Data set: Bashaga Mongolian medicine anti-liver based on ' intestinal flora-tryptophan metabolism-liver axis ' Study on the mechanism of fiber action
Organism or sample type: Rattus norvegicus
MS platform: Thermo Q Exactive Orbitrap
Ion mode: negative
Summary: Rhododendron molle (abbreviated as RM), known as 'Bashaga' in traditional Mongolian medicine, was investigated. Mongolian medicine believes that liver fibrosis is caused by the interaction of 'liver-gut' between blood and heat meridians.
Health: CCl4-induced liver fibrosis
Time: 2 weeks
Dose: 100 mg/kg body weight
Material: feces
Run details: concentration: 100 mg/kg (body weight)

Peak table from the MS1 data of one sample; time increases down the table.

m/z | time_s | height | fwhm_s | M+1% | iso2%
218.103 | 148 | 1.1e5 | 11 | - | -
204.087 | 148 | 1.1e5 | 11 | - | -
209.012 | 148 | 9.7e4 | 15 | - | -
228.062 | 148 | 9.4e4 | 19 | - | -
261.929 | 148 | 9.4e4 | 11 | - | -
217.119 | 148 | 8.3e4 | 9 | - | -
198.088 | 148 | 8.3e4 | 11 | - | -
285.942 | 148 | 8.0e4 | 6 | - | -
497.199 | 148 | 7.6e4 | 9 | - | -
519.157 | 148 | 7.2e4 | 11 | - | -
318.130 | 148 | 6.7e4 | 15 | - | -
283.998 | 148 | 6.7e4 | 9 | - | -
269.879 | 148 | 6.6e4 | 8 | - | -
163.006 | 148 | 6.5e4 | 8 | - | -
536.147 | 148 | 6.3e4 | 11 | - | -
335.146 | 148 | 6.1e4 | 23 | - | -
261.942 | 148 | 6.1e4 | 11 | - | -
178.017 | 148 | 6.0e4 | 8 | - | -
250.039 | 148 | 5.8e4 | 11 | - | -
315.861 | 148 | 5.7e4 | 13 | - | -
215.114 | 148 | 5.7e4 | 9 | - | -
341.109 | 148 | 5.6e4 | 11 | - | -
289.937 | 148 | 5.4e4 | 11 | - | -
166.995 | 148 | 5.3e4 | 11 | - | -
231.098 | 148 | 5.2e4 | 13 | - | -
344.864 | 148 | 5.1e4 | 15 | - | -
337.071 | 148 | 5.1e4 | 11 | - | -
228.966 | 148 | 5.0e4 | 13 | - | -
165.022 | 148 | 4.7e4 | 11 | - | -
242.078 | 148 | 4.6e4 | 13 | - | -
359.157 | 148 | 4.4e4 | 9 | - | -
245.957 | 148 | 4.3e4 | 8 | - | -
267.018 | 148 | 4.1e4 | 9 | - | -
254.034 | 148 | 4.0e4 | 15 | - | -
244.094 | 148 | 4.0e4 | 15 | - | -
635.204 | 148 | 4.0e4 | 11 | - | -
234.007 | 148 | 3.9e4 | 19 | - | -
224.023 | 148 | 3.8e4 | 13 | - | -
195.033 | 148 | 3.8e4 | 23 | - | -
665.214 | 148 | 3.7e4 | 9 | - | -
223.082 | 148 | 3.6e4 | 9 | - | -
208.028 | 148 | 3.5e4 | 38 | - | -
245.114 | 148 | 3.2e4 | 9 | - | -
218.067 | 148 | 3.0e4 | 9 | - | -
250.998 | 148 | 2.9e4 | 11 | - | -
263.929 | 148 | 2.8e4 | 8 | - | -
200.933 | 148 | 2.7e4 | 8 | - | -
317.099 | 148 | 2.7e4 | 6 | - | -
349.161 | 148 | 2.6e4 | 11 | - | -
459.136 | 148 | 2.6e4 | 11 | - | -
294.120 | 148 | 2.6e4 | 13 | - | -
245.078 | 150 | 4.8e5 | 9 | 12 | -
299.958 | 150 | 4.1e5 | 6 | - | -
134.046 | 150 | 3.7e5 | 9 | - | -
153.030 | 150 | 1.8e5 | 9 | - | -
184.072 | 150 | 1.4e5 | 9 | - | -
351.002 | 150 | 1.2e5 | 8 | - | -
305.135 | 150 | 1.2e5 | 13 | - | -
331.034 | 150 | 9.0e4 | 9 | - | -
305.081 | 150 | 7.4e4 | 8 | - | -
291.084 | 150 | 7.3e4 | 9 | - | -
309.040 | 150 | 6.2e4 | 11 | - | -
261.145 | 150 | 5.7e4 | 10 | - | -
187.072 | 150 | 5.6e4 | 9 | - | -
172.954 | 150 | 5.2e4 | 13 | - | -
229.952 | 150 | 5.2e4 | 8 | - | -
277.039 | 150 | 4.3e4 | 9 | - | -
258.146 | 150 | 4.2e4 | 9 | - | -
116.932 | 150 | 4.1e4 | 40 | - | -
299.044 | 150 | 4.0e4 | 11 | - | -
308.073 | 150 | 3.9e4 | 9 | - | -
185.056 | 150 | 3.7e4 | 15 | - | -
281.088 | 150 | 3.6e4 | 11 | - | -
227.023 | 150 | 3.5e4 | 13 | - | -
206.012 | 150 | 3.0e4 | 8 | - | -
116.034 | 150 | 2.8e4 | 25 | - | -
266.034 | 150 | 2.8e4 | 11 | - | -
221.066 | 150 | 2.8e4 | 13 | - | -
303.120 | 150 | 2.7e4 | 11 | - | -
243.968 | 152 | 2.4e5 | 8 | - | -
171.946 | 152 | 2.4e5 | 8 | - | -
231.931 | 152 | 1.6e5 | 65 | - | -
188.948 | 152 | 1.0e5 | 8 | - | -
213.888 | 152 | 6.0e4 | 14 | - | -
218.982 | 152 | 5.6e4 | 6 | - | -
233.946 | 152 | 5.0e4 | 13 | - | -
256.950 | 152 | 4.4e4 | 8 | - | -
144.958 | 152 | 4.1e4 | 8 | - | -
262.130 | 152 | 4.0e4 | 10 | - | -
215.886 | 152 | 3.9e4 | 13 | - | -
259.871 | 152 | 3.8e4 | 8 | - | -
223.937 | 152 | 2.7e4 | 8 | - | -
205.028 | 154 | 1.6e5 | 10 | - | -
280.104 | 154 | 1.1e5 | 10 | - | -
281.125 | 154 | 6.0e4 | 12 | - | -
162.892 | 154 | 5.4e4 | 67 | - | -
290.125 | 154 | 2.6e4 | 10 | - | -
275.125 | 156 | 2.1e5 | 14 | 15 | -
148.043 | 156 | 2.1e5 | 10 | - | -
293.974 | 156 | 1.3e5 | 10 | - | -
292.966 | 156 | 5.4e4 | 10 | - | -
310.964 | 156 | 5.1e4 | 10 | - | -
329.954 | 156 | 3.2e4 | 8 | - | -
161.913 | 158 | 4.6e5 | 14 | - | -
221.949 | 158 | 3.7e5 | 8 | - | -
114.933 | 158 | 2.9e5 | 67 | - | -
137.034 | 158 | 1.6e5 | 14 | - | -
240.923 | 158 | 1.2e5 | 8 | - | -
267.955 | 158 | 9.8e4 | 8 | - | -
284.863 | 158 | 9.2e4 | 8 | - | -
303.935 | 158 | 8.7e4 | 8 | - | -
284.958 | 158 | 8.6e4 | 10 | - | -
143.045 | 158 | 8.3e4 | 8 | - | -
312.952 | 158 | 8.3e4 | 8 | - | -
282.866 | 158 | 8.0e4 | 8 | - | -
511.178 | 158 | 7.2e4 | 18 | - | -
217.853 | 158 | 6.1e4 | 56 | - | -
162.913 | 158 | 5.9e4 | 50 | - | -
175.072 | 158 | 5.8e4 | 10 | - | -
233.952 | 158 | 5.1e4 | 8 | - | -
218.853 | 158 | 3.6e4 | 43 | - | -
231.894 | 158 | 3.6e4 | 50 | - | -
132.065 | 158 | 3.5e4 | 12 | - | -
223.965 | 158 | 3.5e4 | 8 | - | -
214.859 | 158 | 3.4e4 | 48 | - | -
152.894 | 158 | 3.0e4 | 8 | - | -
134.896 | 158 | 3.0e4 | 21 | - | -
116.923 | 158 | 3.0e4 | 23 | - | -
207.930 | 161 | 5.1e5 | 58 | - | -
272.089 | 161 | 2.3e5 | 18 | - | -
261.851 | 161 | 2.1e5 | 16 | 10 | -
209.948 | 161 | 1.5e5 | 14 | - | -
252.916 | 161 | 1.4e5 | 16 | - | -
352.853 | 161 | 1.0e5 | 12 | - | -
232.858 | 161 | 8.3e4 | 10 | - | -
262.858 | 161 | 8.2e4 | 14 | - | -
199.850 | 161 | 7.4e4 | 56 | - | -
203.855 | 161 | 6.4e4 | 12 | - | -
234.855 | 161 | 5.9e4 | 10 | - | -
217.860 | 161 | 5.5e4 | 14 | - | -
200.858 | 161 | 5.1e4 | 12 | - | -
163.940 | 161 | 4.7e4 | 58 | - | -
160.892 | 161 | 3.6e4 | 44 | - | -
206.860 | 161 | 3.4e4 | 8 | - | -
369.844 | 161 | 2.9e4 | 10 | - | -
179.841 | 161 | 2.9e4 | 8 | - | -
233.930 | 163 | 3.6e4 | 21 | - | -
144.922 | 164 | 3.6e5 | 64 | - | -
145.930 | 164 | 1.0e5 | 25 | - | -
257.971 | 167 | 4.4e5 | 6 | - | -
164.057 | 167 | 3.6e5 | 6 | - | -
236.023 | 167 | 3.5e5 | 10 | - | -
152.022 | 167 | 3.2e5 | 6 | - | -
171.910 | 167 | 2.9e5 | 19 | - | -
108.019 | 167 | 2.7e5 | 8 | - | -
216.098 | 167 | 2.3e5 | 8 | - | -
179.001 | 167 | 2.3e5 | 10 | - | -
359.065 | 167 | 2.2e5 | 8 | - | -
100.932 | 167 | 2.2e5 | 44 | - | -
222.044 | 167 | 2.1e5 | 8 | - | -
399.115 | 167 | 1.7e5 | 10 | - | -
132.922 | 167 | 1.7e5 | 10 | - | -
883.296 | 167 | 1.6e5 | 8 | - | -
619.172 | 167 | 1.5e5 | 8 | - | -
225.044 | 167 | 1.5e5 | 8 | - | -
335.092 | 167 | 1.4e5 | 11 | - | -
350.110 | 167 | 1.4e5 | 12 | - | -
198.088 | 167 | 1.4e5 | 17 | - | -
326.091 | 167 | 1.3e5 | 12 | - | -
547.188 | 167 | 1.1e5 | 6 | - | -
412.157 | 167 | 1.0e5 | 8 | - | -
314.136 | 167 | 1.0e5 | 13 | - | -
113.925 | 167 | 9.7e4 | 35 | - | -
373.089 | 167 | 9.6e4 | 11 | - | -
328.151 | 167 | 9.4e4 | 11 | - | -
248.077 | 167 | 9.2e4 | 8 | - | -
747.268 | 167 | 8.9e4 | 14 | - | -
473.151 | 167 | 8.7e4 | 8 | - | -
190.017 | 167 | 7.1e4 | 13 | - | -
361.126 | 167 | 6.7e4 | 8 | - | -
197.056 | 167 | 5.0e4 | 17 | - | -
307.097 | 169 | 5.1e5 | 8 | 20 | -
320.044 | 169 | 4.8e5 | 8 | - | -
281.034 | 169 | 4.6e5 | 8 | - | -
307.049 | 169 | 4.3e5 | 11 | 14 | -
268.997 | 169 | 4.1e5 | 8 | - | -
245.114 | 169 | 4.1e5 | 11 | - | -
248.023 | 169 | 3.7e5 | 11 | - | -
234.007 | 169 | 3.5e5 | 8 | - | -
154.050 | 169 | 3.3e5 | 8 | - | -
180.066 | 169 | 3.3e5 | 8 | 13 | -
129.018 | 169 | 3.1e5 | 10 | - | -
277.038 | 169 | 3.0e5 | 11 | - | -
287.982 | 169 | 2.9e5 | 6 | - | -
320.099 | 169 | 2.9e5 | 8 | - | -
232.082 | 169 | 2.8e5 | 14 | - | -
223.028 | 169 | 2.7e5 | 8 | - | -
253.039 | 169 | 2.6e5 | 11 | - | -
200.056 | 169 | 2.6e5 | 13 | - | -
340.151 | 169 | 2.6e5 | 11 | - | -
